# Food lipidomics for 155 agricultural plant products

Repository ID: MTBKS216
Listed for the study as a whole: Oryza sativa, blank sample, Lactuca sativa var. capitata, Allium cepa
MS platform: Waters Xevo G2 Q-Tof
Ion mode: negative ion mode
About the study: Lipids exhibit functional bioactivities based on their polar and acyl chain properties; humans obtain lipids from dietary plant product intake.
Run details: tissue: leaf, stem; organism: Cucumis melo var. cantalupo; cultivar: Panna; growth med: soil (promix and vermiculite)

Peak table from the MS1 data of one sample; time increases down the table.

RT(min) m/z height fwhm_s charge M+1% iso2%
7.39 938.5310 4.6e2 2 - - -
7.39 562.5239 3.0e2 3 - - -
7.40 758.4499 2.5e2 2 - - -
7.40 1423.9519 2.4e2 2 - - -
7.41 696.4750 3.9e2 3 - - -
7.41 144.8774 3.8e2 3 - - -
7.41 1449.9742 2.9e2 2 - - -
7.41 159.9779 2.4e2 4 - - -
7.41 123.0569 2.5e2 3 - - -
7.41 1447.9583 2.2e2 2 - - -
7.42 1397.9493 4.8e2 2 - - -
7.42 694.4489 3.6e2 2 - - -
7.42 144.8827 3.4e2 5 - - -
7.42 1449.9513 3.1e2 1 1 46 -
7.43 937.5310 3.8e2 4 - - -
7.43 257.8196 2.5e2 3 - - -
7.43 195.8080 6.1e2 3 - - -
7.43 732.4482 3.2e2 5 - - -
7.43 221.8474 2.5e2 2 - - -
7.43 1424.9383 2.2e2 3 - - -
7.44 257.8228 2.8e2 1 - - -
7.44 136.0538 2.6e2 2 - - -
7.44 151.0523 2.5e2 2 - - -
7.45 911.7311 2.2e2 2 - - -
7.46 320.7220 4.2e2 2 - - -
7.46 146.9670 2.0e2 1 - - -
7.46 938.5384 6.1e2 2 - - -
7.46 320.7154 4.4e2 2 - - -
7.46 672.4658 3.9e2 6 - - -
7.46 756.4350 2.1e2 3 - - -
7.46 299.2011 6.3e2 4 - - -
7.46 322.7138 4.7e2 5 - - -
7.46 951.5293 3.2e2 3 - - -
7.46 101.9350 2.5e2 1 - - -
7.47 144.8781 4.7e2 3 - - -
7.47 694.4555 3.9e2 2 - - -
7.47 910.7299 2.7e2 4 - - -
7.47 137.0365 2.0e2 1 - - -
7.48 142.8820 4.1e2 3 - - -
7.49 248.9215 1.9e2 2 - - -
7.49 937.5449 6.3e2 8 - - -
7.49 199.8076 4.2e2 2 - - -
7.49 1441.9267 2.6e2 1 - - -
7.50 322.7161 2.4e2 2 - - -
7.50 975.8286 2.0e2 2 - - -
7.50 106.0416 2.8e2 2 - - -
7.50 870.6162 2.0e2 2 - - -
7.51 320.7162 3.3e2 3 - - -
7.52 695.4669 6.6e2 11 - - -
7.52 219.8452 4.1e2 4 - - -
7.52 802.5586 2.2e2 2 - - -
7.52 121.0418 2.1e2 3 - - -
7.52 144.8804 5.8e2 4 - - -
7.52 694.4535 4.2e2 3 - - -
7.52 732.4406 3.9e2 2 - - -
7.53 938.5452 5.5e2 2 - - -
7.53 697.4733 3.3e2 2 - - -
7.53 951.4966 3.2e2 2 - - -
7.53 952.5158 2.8e2 5 - - -
7.54 245.9466 2.5e2 2 - - -
7.54 322.7148 2.1e2 1 - - -
7.54 943.7705 2.1e2 3 - - -
7.54 299.2019 5.7e2 3 - - -
7.54 754.4242 2.9e2 2 - - -
7.54 943.7582 5.0e2 2 - - -
7.54 182.8313 2.2e2 3 - - -
7.55 692.4285 4.2e2 4 - - -
7.55 142.8848 4.0e2 2 - - -
7.55 696.4673 2.0e2 2 - - -
7.56 134.0414 2.2e2 4 - - -
7.56 137.0120 2.1e2 3 - - -
7.57 697.4873 3.9e2 1 - - -
7.57 1450.9929 3.4e2 2 - - -
7.57 138.0193 2.4e2 2 - - -
7.57 159.9776 5.3e2 2 - - -
7.58 219.8413 2.9e2 2 - - -
7.58 124.0505 2.4e2 4 - - -
7.58 102.9358 2.1e2 3 - - -
7.58 734.4556 2.0e2 2 - - -
7.58 299.2014 7.4e2 4 - - -
7.59 732.4508 2.8e2 2 - - -
7.59 148.0514 2.0e2 6 - - -
7.60 101.9322 2.5e2 2 - - -
7.60 670.4531 6.5e2 2 - - -
7.60 257.8214 2.3e2 2 - - -
7.60 732.4634 1.9e2 2 - - -
7.61 320.7137 7.1e2 1 - - -
7.61 142.8803 3.0e2 3 - - -
7.61 134.0325 2.4e2 2 - - -
7.61 756.4493 2.2e2 3 - - -
7.61 243.9002 2.9e2 3 - - -
7.61 115.9194 2.0e2 1 - - -
7.61 694.4567 4.5e2 2 - - -
7.61 692.4363 4.3e2 2 - - -
7.61 951.5160 3.7e2 4 - - -
7.61 733.4408 2.0e2 4 - - -
7.62 672.4735 5.1e2 5 - - -
7.62 938.5316 4.4e2 2 - - -
7.62 221.8449 4.2e2 1 - - -
7.62 1443.9396 2.7e2 1 - - -
